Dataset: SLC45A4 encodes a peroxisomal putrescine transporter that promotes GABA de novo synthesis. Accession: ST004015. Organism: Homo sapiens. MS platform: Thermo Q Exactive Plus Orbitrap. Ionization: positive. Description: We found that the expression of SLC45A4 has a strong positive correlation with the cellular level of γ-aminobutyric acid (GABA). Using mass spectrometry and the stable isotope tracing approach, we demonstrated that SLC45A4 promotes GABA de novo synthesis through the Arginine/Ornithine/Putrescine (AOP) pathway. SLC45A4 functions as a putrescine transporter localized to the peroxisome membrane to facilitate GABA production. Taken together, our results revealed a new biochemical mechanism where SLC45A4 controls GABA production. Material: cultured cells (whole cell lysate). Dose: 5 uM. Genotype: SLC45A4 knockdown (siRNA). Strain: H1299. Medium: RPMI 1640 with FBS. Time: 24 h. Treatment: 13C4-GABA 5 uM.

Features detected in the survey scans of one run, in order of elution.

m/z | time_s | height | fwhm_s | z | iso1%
287.220 | 3 | 3.5e4 | 18 | - | -
214.954 | 3 | 3.4e4 | 3 | - | -
279.919 | 4 | 7.5e4 | 10 | - | -
362.956 | 5 | 3.3e4 | 3 | - | -
90.526 | 5 | 3.3e4 | 7 | - | -
315.963 | 5 | 3.9e4 | 57 | - | -
282.932 | 5 | 3.6e4 | 3 | - | -
393.297 | 5 | 3.3e4 | 10 | - | -
320.895 | 6 | 5.5e4 | 7 | - | -
162.907 | 6 | 6.7e4 | 8 | - | -
325.143 | 6 | 3.3e4 | 7 | - | -
94.045 | 7 | 3.4e4 | 4 | - | -
315.177 | 7 | 3.1e4 | 7 | - | -
238.943 | 7 | 3.5e4 | 5 | - | -
162.005 | 8 | 3.6e4 | 11 | - | -
176.023 | 9 | 3.6e4 | 57 | - | -
198.951 | 9 | 3.8e4 | 70 | - | -
84.045 | 12 | 3.5e4 | 68 | - | -
207.078 | 14 | 3.6e4 | 15 | - | -
90.526 | 15 | 3.3e4 | 9 | - | -
168.138 | 15 | 5.2e4 | 52 | - | -
454.945 | 17 | 3.2e4 | 17 | - | -
258.169 | 17 | 3.2e4 | 16 | - | -
167.154 | 18 | 3.8e4 | 21 | - | -
113.071 | 18 | 3.3e4 | 1 | - | -
128.118 | 19 | 3.5e4 | 27 | - | -
257.135 | 19 | 3.4e4 | 22 | - | -
267.171 | 19 | 3.3e4 | 3 | - | -
368.263 | 19 | 3.3e4 | 17 | - | -
142.122 | 20 | 7.1e4 | 45 | - | -
101.079 | 21 | 3.6e4 | 20 | - | -
202.019 | 21 | 3.4e4 | 33 | - | -
341.991 | 21 | 3.5e4 | 50 | - | -
112.095 | 22 | 4.3e4 | 37 | - | -
197.960 | 22 | 3.3e4 | 18 | - | -
223.002 | 23 | 3.3e4 | 20 | - | -
438.942 | 23 | 3.2e4 | 8 | - | -
397.966 | 23 | 3.4e4 | 19 | - | -
174.149 | 23 | 3.2e4 | 9 | - | -
145.133 | 24 | 3.7e4 | 10 | - | -
209.153 | 24 | 3.2e4 | 8 | - | -
140.126 | 25 | 6.1e4 | 22 | - | -
82.053 | 25 | 3.4e4 | 15 | - | -
90.526 | 25 | 3.3e4 | 4 | - | -
298.986 | 25 | 3.2e4 | 4 | - | -
197.960 | 26 | 3.9e4 | 31 | - | -
214.953 | 26 | 3.2e4 | 12 | - | -
310.201 | 26 | 3.2e4 | 14 | - | -
274.974 | 27 | 3.8e4 | 8 | - | -
300.024 | 27 | 3.2e4 | 2 | - | -
101.108 | 27 | 9.6e4 | 62 | - | -
126.022 | 28 | 3.7e4 | 40 | - | -
296.206 | 28 | 3.2e4 | 11 | - | -
229.199 | 28 | 3.4e4 | 2 | - | -
113.071 | 31 | 3.3e4 | 12 | - | -
228.971 | 31 | 3.2e4 | 21 | - | -
280.979 | 32 | 3.3e4 | 14 | - | -
381.934 | 32 | 3.5e4 | 21 | - | -
94.046 | 32 | 3.3e4 | 4 | - | -
306.263 | 33 | 3.4e4 | 14 | - | -
542.965 | 33 | 3.6e4 | 23 | - | -
183.149 | 35 | 5.2e4 | 61 | - | -
295.158 | 35 | 4.0e4 | 36 | - | -
101.079 | 35 | 3.6e4 | 45 | - | -
90.526 | 35 | 3.5e4 | 5 | - | -
287.220 | 36 | 3.4e4 | 25 | - | -
213.109 | 36 | 3.6e4 | 66 | - | -
207.078 | 36 | 3.4e4 | 7 | - | -
325.019 | 36 | 3.4e4 | 13 | - | -
184.133 | 36 | 3.3e4 | 4 | - | -
310.201 | 37 | 3.3e4 | 17 | - | -
181.169 | 38 | 3.4e4 | 7 | - | -
207.993 | 38 | 3.3e4 | 21 | - | -
442.961 | 39 | 3.3e4 | 37 | - | -
188.128 | 40 | 3.3e4 | 11 | - | -
106.997 | 40 | 3.5e4 | 9 | - | -
367.237 | 41 | 4.7e4 | 28 | - | -
145.133 | 41 | 3.2e4 | 10 | - | -
125.107 | 42 | 8.0e4 | 53 | - | -
274.170 | 42 | 3.3e4 | 29 | - | -
268.211 | 42 | 3.1e4 | 7 | - | -
83.050 | 42 | 3.1e4 | 14 | - | -
94.046 | 42 | 3.4e4 | 6 | - | -
186.112 | 43 | 3.7e4 | 6 | - | -
362.956 | 43 | 3.2e4 | 28 | - | -
166.086 | 43 | 4.1e4 | 71 | - | -
240.027 | 43 | 3.4e4 | 8 | - | -
106.972 | 43 | 3.3e4 | 16 | - | -
267.171 | 43 | 3.2e4 | 8 | - | -
162.005 | 44 | 3.4e4 | 22 | - | -
182.982 | 45 | 3.2e4 | 11 | - | -
226.072 | 46 | 3.1e4 | 7 | - | -
165.091 | 46 | 3.2e4 | 27 | - | -
218.108 | 47 | 3.4e4 | 14 | - | -
347.958 | 47 | 7.8e4 | 76 | - | -
542.965 | 47 | 3.4e4 | 13 | - | -
274.975 | 47 | 3.2e4 | 3 | - | -
223.002 | 48 | 3.5e4 | 4 | - | -
405.994 | 48 | 3.4e4 | 20 | - | -
180.951 | 48 | 3.3e4 | 14 | - | -
172.097 | 49 | 4.0e4 | 69 | - | -
125.025 | 49 | 3.5e4 | 23 | - | -
497.959 | 49 | 3.6e4 | 50 | - | -
180.138 | 49 | 3.3e4 | 10 | - | -
505.947 | 50 | 4.8e4 | 68 | - | -
158.117 | 50 | 3.8e4 | 40 | - | -
223.096 | 50 | 3.6e4 | 17 | - | -
189.970 | 51 | 4.5e4 | 70 | - | -
537.982 | 51 | 3.8e4 | 68 | - | -
438.942 | 51 | 3.2e4 | 9 | - | -
273.189 | 52 | 4.1e4 | 57 | - | -
174.149 | 52 | 3.5e4 | 27 | - | -
225.196 | 52 | 3.2e4 | 13 | - | -
169.133 | 52 | 4.3e4 | 59 | - | -
352.305 | 52 | 3.9e4 | 46 | - | -
207.078 | 52 | 3.6e4 | 6 | - | -
532.160 | 53 | 3.4e4 | 2 | - | -
325.019 | 53 | 3.4e4 | 25 | - | -
325.143 | 55 | 3.2e4 | 6 | - | -
199.169 | 55 | 4.1e4 | 50 | - | -
202.027 | 56 | 4.1e4 | 43 | - | -
267.171 | 56 | 3.3e4 | 8 | - | -
247.968 | 56 | 3.3e4 | 27 | - | -
181.105 | 57 | 3.5e4 | 23 | - | -
186.112 | 57 | 3.2e4 | 16 | - | -
162.005 | 57 | 3.3e4 | 4 | - | -
184.133 | 57 | 3.2e4 | 1 | - | -
167.106 | 58 | 3.5e4 | 52 | - | -
268.211 | 58 | 3.4e4 | 17 | - | -
225.109 | 58 | 3.3e4 | 10 | - | -
405.994 | 59 | 3.2e4 | 7 | - | -
383.986 | 60 | 3.3e4 | 34 | - | -
137.025 | 60 | 3.2e4 | 10 | - | -
167.964 | 60 | 4.3e4 | 18 | - | -
384.976 | 60 | 3.3e4 | 24 | - | -
286.248 | 61 | 3.3e4 | 13 | - | -
205.998 | 61 | 3.9e4 | 17 | - | -
362.956 | 61 | 3.8e4 | 18 | - | -
257.135 | 62 | 3.5e4 | 35 | - | -
341.991 | 62 | 3.3e4 | 6 | - | -
113.071 | 63 | 3.4e4 | 25 | - | -
393.298 | 63 | 4.8e4 | 55 | - | -
287.220 | 63 | 3.3e4 | 3 | - | -
182.982 | 63 | 3.2e4 | 14 | - | -
429.961 | 63 | 4.0e4 | 70 | - | -
331.002 | 63 | 3.9e4 | 71 | - | -
315.963 | 63 | 3.7e4 | 12 | - | -
280.979 | 64 | 3.6e4 | 25 | - | -
302.196 | 64 | 3.2e4 | 9 | - | -
257.099 | 64 | 3.4e4 | 10 | - | -
381.934 | 65 | 3.5e4 | 35 | - | -
162.005 | 65 | 3.5e4 | 3 | - | -
208.154 | 66 | 3.8e4 | 55 | - | -
120.056 | 66 | 3.4e4 | 4 | - | -
532.160 | 66 | 3.3e4 | 5 | - | -
427.990 | 66 | 3.1e4 | 9 | - | -
365.018 | 66 | 3.2e4 | 5 | - | -
315.177 | 67 | 3.9e4 | 57 | - | -
207.078 | 67 | 3.6e4 | 8 | - | -
382.968 | 67 | 8.2e4 | 73 | - | -
397.966 | 67 | 3.2e4 | 12 | - | -
140.107 | 67 | 3.1e4 | 4 | - | -
503.976 | 68 | 3.9e4 | 51 | - | -
92.071 | 68 | 3.5e4 | 19 | - | -
174.149 | 68 | 3.3e4 | 16 | - | -
218.108 | 68 | 3.3e4 | 17 | - | -
286.948 | 68 | 3.2e4 | 10 | - | -
186.148 | 68 | 3.4e4 | 6 | - | -
167.107 | 68 | 3.4e4 | 3 | - | -
367.237 | 69 | 3.2e4 | 13 | - | -
126.022 | 70 | 3.4e4 | 26 | - | -
197.960 | 70 | 3.3e4 | 16 | - | -
405.994 | 71 | 3.7e4 | 11 | - | -
902.392 | 71 | 6.9e4 | 7 | 1 | 68
442.961 | 71 | 3.4e4 | 16 | - | -
802.554 | 71 | 3.2e4 | 2 | - | -
998.286 | 71 | 3.2e4 | 2 | - | -
776.230 | 72 | 1.4e5 | 6 | 1 | 70
850.249 | 72 | 1.0e5 | 5 | - | -
924.267 | 72 | 6.4e4 | 6 | 1 | 93
852.248 | 72 | 6.3e4 | 6 | 1 | 50
207.993 | 72 | 4.2e4 | 33 | - | -
682.486 | 72 | 1.7e5 | 7 | - | -
813.556 | 72 | 7.5e4 | 6 | 1 | 60
174.149 | 72 | 3.5e4 | 2 | - | -
341.991 | 72 | 3.5e4 | 7 | - | -
429.240 | 73 | 2.3e5 | 4 | 1 | 31
685.434 | 73 | 2.0e5 | 7 | 1 | 48
702.212 | 73 | 1.9e5 | 6 | 1 | 64
708.510 | 73 | 1.2e5 | 5 | 1 | 60
610.183 | 73 | 5.1e4 | 5 | - | -
701.407 | 73 | 3.9e4 | 1 | - | -
398.987 | 73 | 3.7e4 | 53 | - | -
368.264 | 73 | 3.5e4 | 50 | - | -
176.023 | 73 | 3.4e4 | 13 | - | -
125.025 | 73 | 3.3e4 | 3 | - | -
554.175 | 73 | 2.6e5 | 6 | 1 | 54
664.456 | 73 | 2.3e5 | 7 | 1 | 26
851.250 | 73 | 7.9e4 | 6 | - | -
495.269 | 73 | 6.6e4 | 5 | - | -
436.341 | 73 | 2.2e5 | 6 | 1 | 35
628.194 | 73 | 2.2e5 | 7 | 1 | 57
463.130 | 73 | 1.1e5 | 5 | 1 | 36
647.458 | 73 | 5.7e4 | 6 | - | -
445.119 | 73 | 5.5e4 | 6 | - | -
792.627 | 73 | 4.8e4 | 6 | - | -
485.112 | 73 | 4.4e4 | 4 | - | -
266.005 | 73 | 4.2e4 | 72 | - | -
654.331 | 73 | 4.2e4 | 4 | - | -
85.077 | 73 | 3.6e4 | 17 | - | -
490.345 | 73 | 3.5e4 | 4 | - | -
228.159 | 73 | 3.3e4 | 3 | - | -
462.146 | 74 | 2.6e5 | 12 | - | -
484.254 | 74 | 6.0e4 | 5 | - | -
172.133 | 74 | 4.3e4 | 4 | - | -
420.278 | 74 | 3.9e4 | 2 | - | -
631.192 | 74 | 3.8e4 | 3 | - | -
310.201 | 74 | 3.3e4 | 4 | - | -
480.157 | 74 | 2.1e5 | 5 | 1 | 36
801.550 | 74 | 7.0e4 | 7 | - | -
121.029 | 74 | 4.2e4 | 4 | - | -
389.111 | 74 | 2.4e5 | 6 | 1 | 29
424.282 | 74 | 2.3e5 | 5 | - | -
209.153 | 74 | 1.9e5 | 5 | - | -
406.138 | 74 | 1.2e5 | 7 | 1 | 36
492.323 | 74 | 1.1e5 | 8 | 1 | 35
538.519 | 74 | 1.0e5 | 3 | - | -
173.132 | 74 | 7.6e4 | 5 | - | -
401.341 | 74 | 7.1e4 | 4 | - | -
533.350 | 74 | 6.6e4 | 4 | - | -
338.107 | 74 | 4.6e4 | 52 | - | -
335.221 | 74 | 4.0e4 | 2 | - | -
610.539 | 74 | 3.8e4 | 2 | - | -
431.384 | 75 | 1.4e5 | 5 | - | -
223.063 | 75 | 1.1e5 | 5 | - | -
371.101 | 75 | 9.8e4 | 7 | - | -
338.341 | 75 | 9.0e4 | 7 | - | -
254.211 | 75 | 6.0e4 | 5 | - | -
163.148 | 75 | 4.9e4 | 3 | - | -
838.557 | 75 | 4.9e4 | 3 | - | -
617.510 | 75 | 4.7e4 | 3 | - | -
227.164 | 75 | 3.9e4 | 3 | - | -
256.227 | 75 | 3.8e4 | 2 | - | -
188.128 | 75 | 3.3e4 | 2 | - | -
380.330 | 75 | 2.3e5 | 7 | 1 | 34
198.185 | 75 | 1.2e5 | 6 | - | -
297.082 | 75 | 8.5e4 | 6 | - | -
411.093 | 75 | 7.6e4 | 5 | - | -
191.143 | 75 | 7.4e4 | 6 | - | -
209.177 | 75 | 6.0e4 | 5 | - | -
311.179 | 75 | 5.4e4 | 4 | - | -
339.289 | 75 | 5.2e4 | 4 | - | -
95.086 | 75 | 4.8e4 | 5 | - | -
267.171 | 75 | 4.1e4 | 6 | - | -
445.383 | 75 | 2.3e5 | 6 | - | -
409.311 | 75 | 2.3e5 | 5 | - | -
208.169 | 75 | 1.4e5 | 7 | - | -
250.177 | 75 | 9.5e4 | 8 | - | -
329.153 | 75 | 8.5e4 | 4 | - | -
463.327 | 75 | 5.9e4 | 4 | - | -
343.168 | 75 | 5.6e4 | 4 | - | -
332.119 | 75 | 5.2e4 | 3 | - | -
325.158 | 75 | 4.9e4 | 3 | - | -
266.173 | 75 | 4.7e4 | 32 | - | -
425.285 | 75 | 4.6e4 | 4 | - | -
223.096 | 75 | 3.6e4 | 3 | - | -
330.008 | 75 | 3.6e4 | 32 | - | -
227.211 | 76 | 7.5e4 | 6 | - | -
306.300 | 76 | 4.5e4 | 3 | - | -
380.254 | 76 | 4.3e4 | 1 | - | -
186.043 | 76 | 4.3e4 | 71 | - | -
96.045 | 76 | 3.7e4 | 2 | - | -
773.492 | 76 | 6.3e4 | 6 | - | -
345.184 | 76 | 5.4e4 | 5 | - | -
350.326 | 76 | 4.7e4 | 3 | - | -
414.215 | 76 | 1.9e5 | 6 | 1 | 22
768.536 | 76 | 1.7e5 | 3 | 1 | 60
336.310 | 76 | 6.3e4 | 4 | - | -
310.158 | 76 | 4.8e4 | 3 | - | -
569.276 | 77 | 5.9e4 | 3 | - | -
611.188 | 77 | 4.7e4 | 5 | - | -
318.191 | 77 | 6.3e4 | 6 | - | -
560.500 | 77 | 5.1e4 | 3 | - | -
422.320 | 77 | 1.3e5 | 6 | - | -
404.206 | 77 | 7.3e4 | 4 | - | -
647.264 | 77 | 4.7e4 | 4 | - | -
445.233 | 78 | 7.2e4 | 4 | - | -
225.148 | 78 | 5.2e4 | 4 | - | -
606.237 | 78 | 8.2e4 | 5 | - | -
790.571 | 78 | 1.0e5 | 5 | - | -
300.201 | 78 | 4.8e4 | 7 | - | -
858.596 | 79 | 2.1e5 | 6 | - | -
884.613 | 79 | 1.6e5 | 5 | 1 | 59
854.567 | 79 | 1.2e5 | 5 | 1 | 71
423.769 | 79 | 1.2e5 | 7 | 2 | 53
912.645 | 79 | 7.7e4 | 6 | - | -
468.389 | 79 | 6.9e4 | 4 | - | -
856.581 | 79 | 1.8e5 | 6 | 1 | 49
887.632 | 79 | 1.4e5 | 5 | - | -
891.664 | 79 | 9.2e4 | 4 | - | -
915.665 | 79 | 7.1e4 | 4 | - | -
701.575 | 79 | 6.9e4 | 3 | - | -
868.652 | 79 | 6.4e4 | 3 | - | -
774.541 | 79 | 6.2e4 | 2 | - | -
223.052 | 79 | 4.8e4 | 3 | - | -
860.613 | 79 | 2.4e5 | 5 | 1 | 59
828.549 | 79 | 1.4e5 | 5 | 1 | 55
240.015 | 79 | 7.2e4 | 9 | - | -
411.263 | 79 | 6.8e4 | 3 | - | -
792.551 | 79 | 2.6e5 | 5 | - | -
822.635 | 79 | 1.6e5 | 5 | 1 | 56
764.520 | 79 | 1.5e5 | 5 | - | -
778.536 | 79 | 1.5e5 | 5 | - | -
892.677 | 79 | 1.5e5 | 5 | 1 | 64
888.643 | 79 | 1.3e5 | 6 | 1 | 54
823.601 | 79 | 1.2e5 | 4 | 1 | 68
463.147 | 79 | 1.2e5 | 10 | - | -
842.633 | 79 | 1.0e5 | 6 | - | -
773.622 | 79 | 8.6e4 | 4 | - | -
825.654 | 79 | 6.9e4 | 3 | - | -
464.144 | 79 | 6.8e4 | 9 | - | -
886.629 | 80 | 2.4e5 | 6 | - | -
792.587 | 80 | 2.4e5 | 5 | - | -
398.761 | 80 | 2.2e5 | 8 | - | -
700.571 | 80 | 1.9e5 | 4 | - | -
716.557 | 80 | 1.8e5 | 5 | 1 | 54
411.769 | 80 | 1.3e5 | 9 | 2 | 57
859.600 | 80 | 1.3e5 | 5 | - | -
742.573 | 80 | 1.2e5 | 5 | 1 | 68
424.777 | 80 | 1.2e5 | 5 | - | -
820.582 | 80 | 1.1e5 | 5 | - | -
818.566 | 80 | 1.1e5 | 3 | - | -
726.536 | 80 | 9.1e4 | 4 | - | -
748.613 | 80 | 7.0e4 | 4 | - | -
856.536 | 80 | 4.9e4 | 3 | - | -
195.044 | 80 | 4.5e4 | 2 | - | -
796.618 | 80 | 2.2e5 | 5 | 1 | 51
798.597 | 80 | 1.9e5 | 5 | 1 | 60
770.508 | 80 | 1.0e5 | 5 | - | -
800.576 | 80 | 8.3e4 | 3 | - | -
824.551 | 80 | 7.9e4 | 6 | - | -
429.779 | 80 | 7.5e4 | 10 | - | -
738.540 | 80 | 5.8e4 | 4 | - | -
343.010 | 80 | 5.4e4 | 2 | - | -
324.274 | 80 | 5.2e4 | 3 | - | -
368.264 | 80 | 4.4e4 | 3 | - | -
748.526 | 80 | 2.4e5 | 4 | 1 | 48
790.536 | 80 | 2.3e5 | 5 | 1 | 49
798.535 | 80 | 1.6e5 | 7 | 1 | 49
890.662 | 80 | 1.2e5 | 5 | - | -
824.650 | 80 | 1.2e5 | 6 | - | -
690.540 | 80 | 1.0e5 | 4 | - | -
820.619 | 80 | 8.1e4 | 4 | - | -
776.554 | 80 | 7.2e4 | 3 | - | -
702.541 | 80 | 6.9e4 | 2 | - | -
850.629 | 80 | 6.3e4 | 3 | - | -
772.075 | 80 | 4.9e4 | 3 | - | -
819.640 | 81 | 2.1e5 | 6 | - | -
822.597 | 81 | 1.9e5 | 5 | - | -
385.753 | 81 | 1.7e5 | 7 | 2 | 56
793.555 | 81 | 1.5e5 | 5 | - | -
858.550 | 81 | 1.4e5 | 7 | 1 | 41
793.591 | 81 | 1.2e5 | 6 | - | -
752.519 | 81 | 1.1e5 | 5 | 1 | 52
738.505 | 81 | 1.1e5 | 3 | - | -
690.508 | 81 | 1.1e5 | 4 | - | -
778.574 | 81 | 9.7e4 | 5 | - | -
284.331 | 81 | 8.0e4 | 3 | - | -
821.586 | 81 | 7.9e4 | 4 | - | -
740.555 | 81 | 7.4e4 | 4 | - | -
233.173 | 81 | 5.9e4 | 5 | - | -
844.652 | 81 | 1.9e5 | 7 | 1 | 57
720.588 | 81 | 1.8e5 | 4 | 1 | 43
765.523 | 81 | 1.0e5 | 3 | - | -
867.664 | 81 | 8.1e4 | 5 | - | -
864.568 | 81 | 8.1e4 | 6 | - | -
779.537 | 81 | 7.7e4 | 3 | - | -
726.503 | 81 | 7.5e4 | 4 | - | -
109.101 | 81 | 4.2e4 | 4 | - | -
728.520 | 81 | 2.2e5 | 6 | 1 | 62
692.557 | 81 | 1.4e5 | 4 | - | -
914.660 | 81 | 1.1e5 | 7 | - | -
410.761 | 81 | 1.1e5 | 9 | - | -
242.284 | 81 | 1.0e5 | 4 | - | -
369.351 | 81 | 8.4e4 | 11 | - | -
796.075 | 81 | 8.4e4 | 3 | - | -
356.978 | 81 | 8.0e4 | 18 | - | -
796.523 | 81 | 7.3e4 | 5 | - | -
420.280 | 81 | 6.6e4 | 13 | - | -
209.153 | 81 | 5.7e4 | 3 | - | -
771.570 | 82 | 2.2e5 | 4 | - | -
692.523 | 82 | 1.2e5 | 4 | - | -
399.262 | 82 | 9.4e4 | 7 | - | -
192.102 | 82 | 8.0e4 | 3 | - | -
783.067 | 82 | 7.0e4 | 5 | - | -
227.069 | 82 | 4.8e4 | 2 | - | -
87.056 | 82 | 4.4e4 | 4 | - | -
714.504 | 82 | 4.4e4 | 3 | - | -
776.578 | 82 | 9.2e4 | 2 | - | -
884.565 | 82 | 6.6e4 | 8 | - | -
